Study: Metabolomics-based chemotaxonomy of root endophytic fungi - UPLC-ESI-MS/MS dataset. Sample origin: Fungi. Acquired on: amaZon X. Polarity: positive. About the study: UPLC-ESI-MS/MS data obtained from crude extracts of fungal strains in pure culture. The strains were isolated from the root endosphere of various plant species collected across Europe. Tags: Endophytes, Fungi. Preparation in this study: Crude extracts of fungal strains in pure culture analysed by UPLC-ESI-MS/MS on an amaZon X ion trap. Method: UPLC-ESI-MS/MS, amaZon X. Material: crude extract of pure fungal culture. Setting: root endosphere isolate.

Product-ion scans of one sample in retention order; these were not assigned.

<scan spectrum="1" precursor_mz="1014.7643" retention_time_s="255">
<mz>694.977 694.031 580.987 695.974 562.967 695.157 658.968 801.942 801.435 693.047 801.706 563.942 582.930 676.972 802.666 582.016 800.772 579.929 802.155 693.241 563.163 660.058 677.143 802.884 659.865 716.946 694.242 714.425</mz>
<y>100 31 24 20 20 16 16 9 8 8 7 6 6 6 5 4 4 4 4 3 3 3 3 3 3 3 3 2</y>
</scan>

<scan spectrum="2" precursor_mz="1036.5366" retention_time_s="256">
<mz>602.920 603.931 488.844 601.916 716.983 998.958 603.143 604.969 716.021 999.196 489.868 854.038 854.999 717.982 420.926 556.981 604.094</mz>
<y>100 28 21 7 7 7 6 4 4 3 3 3 2 2 2 2 2</y>
</scan>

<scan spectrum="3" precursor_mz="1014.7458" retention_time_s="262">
<mz>695.041 562.868 695.966 692.944 978.897 580.872 739.054 639.273 659.043 710.440 675.314 715.897 677.053 733.939 710.898 693.891 970.012 720.772 581.969 759.991 801.272 598.844 734.991 803.835 432.742 822.992 408.741 768.835</mz>
<y>100 24 24 19 17 17 16 14 13 11 10 10 9 9 8 7 7 7 6 6 6 6 5 5 5 5 5 5</y>
</scan>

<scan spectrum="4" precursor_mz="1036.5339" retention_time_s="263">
<mz>602.927 1017.696 469.149 791.897 603.837 804.814 796.866 679.928 848.960 769.834 854.023 873.022 615.053 1001.280 809.960 565.023 754.898 989.297 952.365 834.928 685.386 1016.115 806.745 620.896 705.849 998.710 990.334 700.177</mz>
<y>100 36 30 28 26 23 20 19 18 18 17 16 16 15 15 15 14 13 12 11 11 11 10 10 9 9 9 9</y>
</scan>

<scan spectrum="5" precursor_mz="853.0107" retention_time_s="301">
<mz>706.407 707.416 398.197 708.426 399.214 706.570 380.073 381.126 853.021 706.740 380.288 561.261</mz>
<y>100 76 22 18 14 11 3 3 3 2 2 2</y>
</scan>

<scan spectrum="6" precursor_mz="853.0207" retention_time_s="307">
<mz>706.382 707.449 399.147 708.331 598.022 398.283 797.835 552.053 603.553 501.960 784.897 408.804 836.274 400.178 675.459 754.115 835.404 798.127 809.210 791.114 682.958 530.052 776.897 376.957</mz>
<y>100 56 18 18 12 12 10 8 7 7 5 5 5 5 4 3 3 3 3 2 2 2 2 2</y>
</scan>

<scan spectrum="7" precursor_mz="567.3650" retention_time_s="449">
<mz>549.006 531.001 549.996 531.992 512.918 513.958 551.024 550.785</mz>
<y>100 80 36 23 8 5 4 3</y>
</scan>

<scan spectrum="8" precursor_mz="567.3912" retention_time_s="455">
<mz>530.985 548.985 549.973 531.976 377.022 550.990 532.982 547.928 514.149 378.021</mz>
<y>100 88 38 29 6 4 4 4 4 3</y>
</scan>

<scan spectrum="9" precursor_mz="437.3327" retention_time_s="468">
<mz>302.920 303.913 407.139 136.897 259.007 253.053 230.866 407.895 273.989</mz>
<y>100 32 25 15 12 6 5 4 3</y>
</scan>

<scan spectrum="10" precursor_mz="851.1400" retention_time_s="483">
<mz>436.875 438.001 371.867 832.073 754.023 378.869 490.960 833.086 777.460 815.086 833.602 657.709 832.834 766.647 830.803 763.148 780.997 518.803 494.959 789.116 540.927 407.959 705.929 531.147 492.397 801.241 831.101 637.865</mz>
<y>100 30 17 12 11 11 11 10 9 9 8 7 7 6 6 6 6 6 6 6 5 5 5 5 5 4 4 4</y>
</scan>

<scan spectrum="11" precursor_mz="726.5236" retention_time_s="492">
<mz>312.107 294.128 313.143 295.165 276.135 277.123 259.132 312.769 264.093 260.100</mz>
<y>100 73 16 6 6 4 4 3 3 2</y>
</scan>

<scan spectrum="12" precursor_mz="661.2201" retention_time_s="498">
<mz>313.020 314.060 267.093 295.037 211.021 330.960 328.971 277.064 227.005 230.985 311.093 213.041 253.056 256.980 229.054 196.990 295.989 228.127 192.940 642.206</mz>
<y>100 18 13 11 9 7 5 4 4 4 4 3 3 3 3 3 3 3 2 2</y>
</scan>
